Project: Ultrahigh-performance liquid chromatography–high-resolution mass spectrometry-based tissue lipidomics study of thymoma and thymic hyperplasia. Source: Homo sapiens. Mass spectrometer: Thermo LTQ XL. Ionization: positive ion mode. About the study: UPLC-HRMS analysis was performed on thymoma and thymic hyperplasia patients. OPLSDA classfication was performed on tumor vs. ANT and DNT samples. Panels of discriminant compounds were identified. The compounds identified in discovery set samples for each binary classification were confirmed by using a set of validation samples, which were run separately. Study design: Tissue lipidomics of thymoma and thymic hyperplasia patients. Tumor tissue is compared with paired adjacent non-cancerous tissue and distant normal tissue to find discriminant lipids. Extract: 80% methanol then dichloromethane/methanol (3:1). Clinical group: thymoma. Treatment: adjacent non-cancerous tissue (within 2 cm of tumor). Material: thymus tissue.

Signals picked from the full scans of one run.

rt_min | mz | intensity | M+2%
0.56 | 277.104 | 1.6e4 | -
0.56 | 316.175 | 1.6e4 | -
0.56 | 302.268 | 1.6e4 | -
0.56 | 193.143 | 1.5e4 | -
0.56 | 328.232 | 1.1e4 | -
0.56 | 186.148 | 1.1e4 | -
0.56 | 189.097 | 1.0e4 | -
0.56 | 555.226 | 1.0e4 | -
0.56 | 341.165 | 9.1e3 | -
0.56 | 158.117 | 8.5e3 | -
0.56 | 393.213 | 8.4e3 | -
0.56 | 256.191 | 6.7e3 | -
0.56 | 235.180 | 6.5e3 | -
0.56 | 234.206 | 5.8e3 | -
0.56 | 157.170 | 5.4e3 | -
0.56 | 260.222 | 4.4e3 | -
0.58 | 202.216 | 6.3e4 | -
0.58 | 214.180 | 4.8e4 | -
0.58 | 425.135 | 3.7e4 | -
0.58 | 196.843 | 2.3e4 | -
0.58 | 588.236 | 2.3e4 | -
0.58 | 200.164 | 1.8e4 | -
0.58 | 588.385 | 1.6e4 | -
0.58 | 285.253 | 1.6e4 | -
0.58 | 289.248 | 1.5e4 | -
0.58 | 166.086 | 1.4e4 | -
0.58 | 632.262 | 1.1e4 | -
0.58 | 440.193 | 1.1e4 | -
0.58 | 372.242 | 9.2e3 | -
0.59 | 170.066 | 5.4e4 | -
0.59 | 239.212 | 4.9e4 | -
0.59 | 240.196 | 4.4e4 | -
0.59 | 243.207 | 3.1e4 | -
0.59 | 504.293 | 2.7e4 | -
0.59 | 518.308 | 1.9e4 | -
0.59 | 476.262 | 1.6e4 | -
0.59 | 502.277 | 1.3e4 | -
0.59 | 296.242 | 1.1e4 | -
0.59 | 446.215 | 8.3e3 | -
0.61 | 660.443 | 6.9e4 | -
0.61 | 432.197 | 4.7e4 | -
0.61 | 818.407 | 4.5e4 | -
0.61 | 421.316 | 4.0e4 | -
0.61 | 616.417 | 3.1e4 | -
0.61 | 632.252 | 2.7e4 | -
0.61 | 432.304 | 2.3e4 | -
0.61 | 432.340 | 1.3e4 | -
0.61 | 226.180 | 1.2e4 | -
0.61 | 175.118 | 1.0e4 | -
0.61 | 242.211 | 1.0e4 | -
0.62 | 433.252 | 5.6e4 | -
0.62 | 406.351 | 4.8e4 | -
0.62 | 283.741 | 3.7e4 | -
0.62 | 794.912 | 2.1e4 | -
0.62 | 433.263 | 1.6e4 | -
0.62 | 151.035 | 1.6e4 | -
0.62 | 646.268 | 1.5e4 | -
0.62 | 144.981 | 1.4e4 | -
0.62 | 527.309 | 9.9e3 | -
0.62 | 111.482 | 9.3e3 | -
0.64 | 851.393 | 6.6e4 | -
0.64 | 393.285 | 6.6e4 | -
0.64 | 433.257 | 4.4e4 | -
0.64 | 108.060 | 4.2e4 | -
0.64 | 192.138 | 3.9e4 | -
0.64 | 198.726 | 2.6e4 | -
0.64 | 115.068 | 2.1e4 | -
0.64 | 244.227 | 2.0e4 | -
0.64 | 433.208 | 1.8e4 | -
0.64 | 460.322 | 1.6e4 | -
0.64 | 460.331 | 1.6e4 | -
0.64 | 198.723 | 1.4e4 | -
0.64 | 108.311 | 1.4e4 | -
0.64 | 488.262 | 9.4e3 | -
0.65 | 196.846 | 4.9e4 | -
0.65 | 478.319 | 4.2e4 | -
0.65 | 621.272 | 3.7e4 | -
0.65 | 460.232 | 3.2e4 | -
0.65 | 275.270 | 3.2e4 | -
0.65 | 198.728 | 3.1e4 | -
0.65 | 135.077 | 2.8e4 | -
0.65 | 135.080 | 2.3e4 | -
0.65 | 433.283 | 2.2e4 | -
0.65 | 429.167 | 2.0e4 | -
0.65 | 288.316 | 2.0e4 | -
0.65 | 177.127 | 2.0e4 | -
0.65 | 119.083 | 1.8e4 | -
0.65 | 617.999 | 1.4e4 | -
0.65 | 460.346 | 1.3e4 | -
0.65 | 315.307 | 1.3e4 | -
0.65 | 196.766 | 1.1e4 | -
0.65 | 241.408 | 1.0e4 | -
0.65 | 196.927 | 9.8e3 | -
0.65 | 154.501 | 7.9e3 | -
0.67 | 460.298 | 3.7e4 | -
0.67 | 273.493 | 3.6e4 | -
0.67 | 198.731 | 3.0e4 | -
0.67 | 158.154 | 2.4e4 | -
0.67 | 483.246 | 2.1e4 | -
0.67 | 965.621 | 1.9e4 | -
0.67 | 486.282 | 1.4e4 | -
0.67 | 281.138 | 1.3e4 | -
0.67 | 256.248 | 1.2e4 | -
0.67 | 460.198 | 1.1e4 | -
0.67 | 256.227 | 8.3e3 | -
0.67 | 115.319 | 6.5e3 | -
0.68 | 437.174 | 5.3e4 | -
0.68 | 289.286 | 2.3e4 | -
0.68 | 198.734 | 1.8e4 | -
0.68 | 460.219 | 1.7e4 | -
0.68 | 1142.282 | 1.0e4 | -
0.68 | 704.469 | 9.3e3 | -
0.68 | 258.101 | 9.3e3 | -
0.70 | 718.485 | 1.8e4 | -
0.70 | 460.203 | 1.7e4 | -
0.70 | 267.243 | 1.3e4 | -
0.70 | 181.988 | 1.3e4 | -
0.70 | 200.236 | 1.2e4 | -
0.70 | 518.285 | 8.9e3 | -
0.70 | 300.326 | 6.8e3 | -
0.71 | 439.189 | 6.0e4 | -
0.71 | 316.284 | 4.1e4 | -
0.71 | 343.294 | 3.0e4 | -
0.71 | 228.268 | 2.5e4 | -
0.71 | 368.299 | 2.5e4 | -
0.71 | 686.458 | 2.4e4 | -
0.71 | 326.140 | 2.2e4 | -
0.71 | 494.381 | 1.9e4 | -
0.71 | 529.324 | 1.8e4 | -
0.71 | 186.221 | 1.6e4 | -
0.71 | 139.049 | 8.5e3 | -
0.73 | 324.273 | 2.7e4 | -
0.73 | 214.252 | 2.5e4 | -
0.73 | 412.325 | 2.1e4 | -
0.73 | 434.382 | 2.0e4 | -
0.73 | 386.325 | 1.4e4 | -
0.73 | 350.267 | 1.3e4 | -
0.73 | 760.533 | 1.2e4 | -
0.73 | 664.437 | 7.2e3 | -
0.73 | 240.180 | 6.4e3 | -
0.74 | 716.505 | 4.9e4 | -
0.74 | 280.248 | 2.6e4 | -
0.74 | 117.138 | 2.6e4 | -
0.74 | 708.283 | 8.7e3 | -
0.74 | 752.488 | 6.8e3 | -
0.76 | 316.312 | 5.0e4 | -
0.76 | 708.461 | 7.3e3 | -
0.76 | 404.335 | 6.0e3 | -
0.76 | 664.157 | 6.0e3 | -
0.76 | 664.458 | 5.7e3 | -
0.77 | 572.434 | 2.9e4 | -
0.77 | 411.356 | 2.9e4 | -
0.77 | 672.480 | 2.9e4 | -
0.77 | 522.412 | 2.7e4 | -
0.77 | 206.096 | 2.5e4 | -
0.77 | 328.356 | 1.9e4 | -
0.77 | 797.309 | 1.7e4 | -
0.77 | 620.433 | 1.3e4 | -
0.77 | 660.485 | 1.2e4 | -
0.77 | 399.158 | 1.2e4 | -
0.77 | 687.501 | 7.9e3 | -
0.79 | 500.275 | 6.3e4 | -
0.79 | 366.299 | 5.7e4 | -
0.79 | 730.522 | 5.3e4 | -
0.79 | 528.408 | 4.9e4 | -
0.79 | 341.315 | 4.2e4 | -
0.79 | 532.381 | 3.7e4 | -
0.79 | 286.274 | 2.3e4 | -
0.79 | 576.406 | 2.3e4 | -
0.79 | 636.394 | 2.2e4 | -
0.79 | 256.300 | 2.2e4 | -
0.79 | 616.459 | 1.7e4 | -
0.79 | 518.321 | 1.5e4 | -
0.79 | 680.422 | 1.5e4 | -
0.79 | 528.216 | 1.3e4 | -
0.79 | 322.273 | 1.1e4 | -
0.79 | 372.240 | 1.0e4 | -
0.79 | 280.263 | 9.4e3 | -
0.79 | 509.341 | 8.7e3 | -
0.80 | 488.356 | 7.3e4 | -
0.80 | 440.357 | 7.1e4 | -
0.80 | 484.382 | 5.7e4 | -
0.80 | 400.167 | 4.9e4 | -
0.80 | 799.325 | 4.4e4 | -
0.80 | 472.361 | 3.1e4 | -
0.80 | 360.346 | 2.9e4 | -
0.80 | 416.266 | 2.7e4 | -
0.80 | 380.335 | 2.5e4 | -
0.80 | 324.216 | 2.1e4 | -
0.80 | 332.294 | 1.9e4 | -
0.80 | 468.306 | 1.6e4 | -
0.80 | 407.135 | 1.5e4 | -
0.80 | 398.361 | 1.4e4 | -
0.80 | 332.330 | 1.0e4 | -
0.80 | 205.085 | 8.7e3 | -
0.80 | 434.168 | 8.5e3 | -
0.80 | 125.107 | 8.0e3 | -
0.82 | 352.305 | 6.8e4 | -
0.82 | 316.326 | 6.1e4 | -
0.82 | 372.346 | 4.6e4 | -
0.82 | 384.309 | 4.1e4 | -
0.82 | 428.335 | 3.9e4 | -
0.82 | 390.109 | 2.4e4 | -
0.82 | 592.369 | 2.3e4 | -
0.82 | 686.495 | 2.1e4 | -
0.82 | 548.343 | 1.9e4 | -
0.82 | 391.107 | 1.7e4 | -
0.82 | 568.337 | 1.5e4 | -
0.82 | 487.329 | 1.4e4 | -
0.82 | 507.368 | 1.4e4 | -
0.82 | 722.501 | 1.2e4 | -
0.82 | 408.134 | 1.2e4 | -
0.82 | 824.546 | 1.2e4 | -
0.82 | 429.366 | 1.1e4 | -
0.82 | 586.450 | 1.0e4 | -
0.82 | 868.572 | 1.0e4 | -
0.82 | 358.330 | 9.6e3 | -
0.82 | 375.356 | 9.6e3 | -
0.82 | 314.269 | 8.4e3 | -
0.82 | 766.526 | 7.0e3 | -
0.82 | 205.074 | 6.1e3 | -
0.82 | 371.325 | 4.7e3 | -
0.83 | 505.324 | 6.8e4 | -
0.83 | 418.351 | 4.5e4 | -
0.83 | 298.274 | 3.6e4 | -
0.83 | 494.322 | 3.3e4 | -
0.83 | 196.847 | 2.6e4 | -
0.83 | 284.294 | 2.6e4 | -
0.83 | 336.310 | 2.5e4 | -
0.83 | 1027.574 | 2.4e4 | -
0.83 | 634.448 | 2.2e4 | -
0.83 | 736.492 | 2.1e4 | -
0.83 | 678.476 | 1.9e4 | -
0.83 | 780.519 | 1.6e4 | -
0.83 | 417.403 | 1.5e4 | -
0.83 | 396.273 | 1.5e4 | -
0.83 | 485.354 | 1.4e4 | -
0.83 | 529.379 | 1.4e4 | -
0.83 | 348.289 | 1.3e4 | -
0.83 | 588.474 | 1.3e4 | -
0.83 | 560.383 | 1.1e4 | -
0.83 | 373.294 | 1.1e4 | -
0.83 | 369.346 | 9.1e3 | -
0.83 | 630.475 | 6.3e3 | -
0.83 | 509.845 | 5.6e3 | -
0.85 | 308.279 | 5.6e4 | -
0.85 | 390.320 | 5.0e4 | -
0.85 | 452.275 | 4.9e4 | -
0.85 | 379.246 | 4.7e4 | -
0.85 | 424.304 | 4.5e4 | -
0.85 | 546.396 | 2.4e4 | -
0.85 | 590.423 | 2.3e4 | -
0.85 | 1021.620 | 2.2e4 | -
0.85 | 864.619 | 2.2e4 | -
0.85 | 395.362 | 2.1e4 | -
0.85 | 1029.588 | 1.9e4 | -
0.85 | 692.467 | 1.9e4 | -
0.85 | 524.273 | 1.9e4 | -
0.85 | 330.321 | 1.7e4 | -
0.85 | 572.254 | 1.7e4 | -
0.85 | 908.648 | 1.3e4 | -
0.85 | 861.679 | 1.2e4 | -
0.85 | 648.442 | 1.0e4 | -
0.85 | 125.575 | 9.1e3 | -
0.85 | 817.626 | 7.9e3 | -
0.85 | 506.418 | 7.2e3 | -
0.86 | 485.285 | 7.4e4 | -
0.86 | 342.372 | 6.8e4 | -
0.86 | 444.403 | 5.3e4 | -
0.86 | 298.347 | 4.6e4 | -
0.86 | 350.304 | 4.2e4 | -
0.86 | 820.594 | 3.1e4 | -
0.86 | 445.687 | 1.7e4 | -
0.86 | 504.331 | 1.7e4 | -
0.86 | 570.351 | 1.6e4 | -
0.86 | 463.341 | 1.3e4 | -
0.86 | 617.974 | 8.8e3 | -
0.86 | 611.409 | 8.7e3 | -
0.88 | 955.574 | 7.1e4 | -
0.88 | 776.568 | 4.4e4 | -
0.88 | 343.331 | 2.5e4 | -
0.88 | 502.260 | 2.4e4 | -
0.88 | 531.364 | 2.1e4 | -
0.88 | 997.623 | 1.9e4 | -
0.88 | 548.253 | 1.9e4 | -
0.88 | 502.247 | 1.7e4 | -
0.88 | 756.573 | 1.5e4 | -
0.88 | 1006.593 | 1.5e4 | -
0.88 | 458.345 | 1.4e4 | -
0.88 | 594.469 | 1.4e4 | -
0.88 | 410.347 | 1.3e4 | -
0.88 | 566.439 | 1.1e4 | -
0.88 | 432.293 | 9.5e3 | -
0.88 | 119.574 | 9.4e3 | -
0.88 | 366.320 | 6.9e3 | -
0.88 | 1111.651 | 4.5e3 | -
0.89 | 523.244 | 6.1e4 | -
0.89 | 546.352 | 5.7e4 | -
0.89 | 732.543 | 5.6e4 | 12
0.89 | 1004.618 | 4.5e4 | -
0.89 | 962.569 | 3.9e4 | -
0.89 | 1007.523 | 3.9e4 | -
0.89 | 991.551 | 2.7e4 | -
0.89 | 548.298 | 1.9e4 | -
0.89 | 576.330 | 1.6e4 | -
0.89 | 429.150 | 1.2e4 | -
0.89 | 800.598 | 1.2e4 | -
0.89 | 917.520 | 1.1e4 | -
0.89 | 454.371 | 9.8e3 | -
0.89 | 341.352 | 9.6e3 | -
0.89 | 786.582 | 8.6e3 | -
0.89 | 556.362 | 8.5e3 | -
0.89 | 315.294 | 7.7e3 | -
0.89 | 1142.274 | 6.7e3 | -
0.89 | 492.831 | 5.6e3 | -
0.91 | 770.589 | 6.0e4 | -
0.91 | 840.632 | 4.7e4 | -
0.91 | 507.269 | 4.3e4 | -
0.91 | 480.155 | 2.7e4 | -
0.91 | 384.346 | 2.7e4 | -
0.91 | 402.356 | 2.4e4 | -
0.91 | 545.371 | 1.7e4 | -
0.91 | 132.588 | 1.6e4 | -
0.91 | 320.258 | 1.6e4 | -
0.91 | 553.324 | 1.4e4 | -
0.91 | 758.553 | 1.4e4 | -
0.91 | 125.580 | 1.4e4 | -
0.91 | 567.383 | 1.3e4 | -
0.91 | 965.581 | 1.2e4 | -
0.91 | 790.585 | 1.1e4 | -
0.91 | 523.860 | 9.2e3 | -
0.91 | 620.401 | 8.8e3 | -
0.91 | 241.398 | 6.6e3 | -
0.91 | 484.362 | 6.4e3 | -
0.91 | 270.315 | 6.0e3 | -
0.91 | 132.839 | 5.6e3 | -
0.92 | 838.616 | 3.1e4 | -
0.92 | 726.563 | 2.7e4 | -
0.92 | 503.329 | 2.5e4 | -
0.92 | 702.533 | 2.2e4 | -
0.92 | 508.185 | 2.1e4 | -
0.92 | 371.362 | 2.1e4 | -
0.92 | 820.608 | 1.8e4 | -
0.92 | 501.345 | 1.6e4 | -
0.92 | 572.368 | 1.6e4 | -
0.92 | 794.912 | 1.4e4 | -
0.92 | 746.558 | 1.3e4 | -
0.92 | 412.377 | 1.3e4 | -
0.92 | 796.604 | 1.2e4 | -
0.92 | 444.298 | 1.2e4 | -
0.92 | 488.323 | 1.0e4 | -
0.92 | 632.447 | 8.7e3 | -
0.92 | 1007.608 | 7.1e3 | -
0.92 | 573.387 | 7.0e3 | -
0.94 | 980.619 | 6.2e4 | -
0.94 | 242.284 | 4.7e4 | -
0.94 | 836.599 | 4.7e4 | -
0.94 | 658.506 | 3.5e4 | -
0.94 | 674.459 | 3.3e4 | -
0.94 | 344.351 | 3.2e4 | -
0.94 | 530.298 | 1.8e4 | -
0.94 | 808.551 | 1.8e4 | -
0.94 | 852.576 | 1.5e4 | -
0.94 | 896.603 | 1.5e4 | -
0.94 | 576.374 | 1.5e4 | -
0.94 | 524.295 | 1.4e4 | -
0.94 | 198.733 | 1.3e4 | -
0.94 | 479.331 | 1.2e4 | -
0.94 | 376.317 | 9.5e3 | -
0.94 | 702.491 | 7.6e3 | -
0.94 | 196.927 | 6.2e3 | -
0.94 | 529.528 | 5.1e3 | -
0.95 | 357.347 | 6.2e4 | -
0.95 | 312.325 | 4.9e4 | -
0.95 | 614.481 | 4.5e4 | -
0.95 | 344.315 | 4.5e4 | -
0.95 | 1006.635 | 2.1e4 | -
0.95 | 720.499 | 1.9e4 | -
0.95 | 784.568 | 1.9e4 | -
0.95 | 583.412 | 6.5e3 | -
0.95 | 516.330 | 5.8e3 | -
0.95 | 368.388 | 5.6e3 | -
0.97 | 570.455 | 6.8e4 | -
0.97 | 452.393 | 3.4e4 | -
0.97 | 425.408 | 2.5e4 | -
0.97 | 764.524 | 1.9e4 | -
0.97 | 810.583 | 1.5e4 | -
0.97 | 278.247 | 1.1e4 | -
0.97 | 957.584 | 9.8e3 | -
0.97 | 198.737 | 9.5e3 | -
0.97 | 363.309 | 9.1e3 | -
0.97 | 381.383 | 8.7e3 | -
0.97 | 748.530 | 5.9e3 | -
0.97 | 416.213 | 5.7e3 | -
0.97 | 1142.292 | 3.9e3 | -
0.98 | 374.302 | 2.2e4 | -
0.98 | 513.385 | 1.6e4 | -
0.98 | 370.403 | 8.2e3 | -
0.98 | 450.318 | 6.3e3 | -
0.98 | 300.201 | 4.2e3 | -
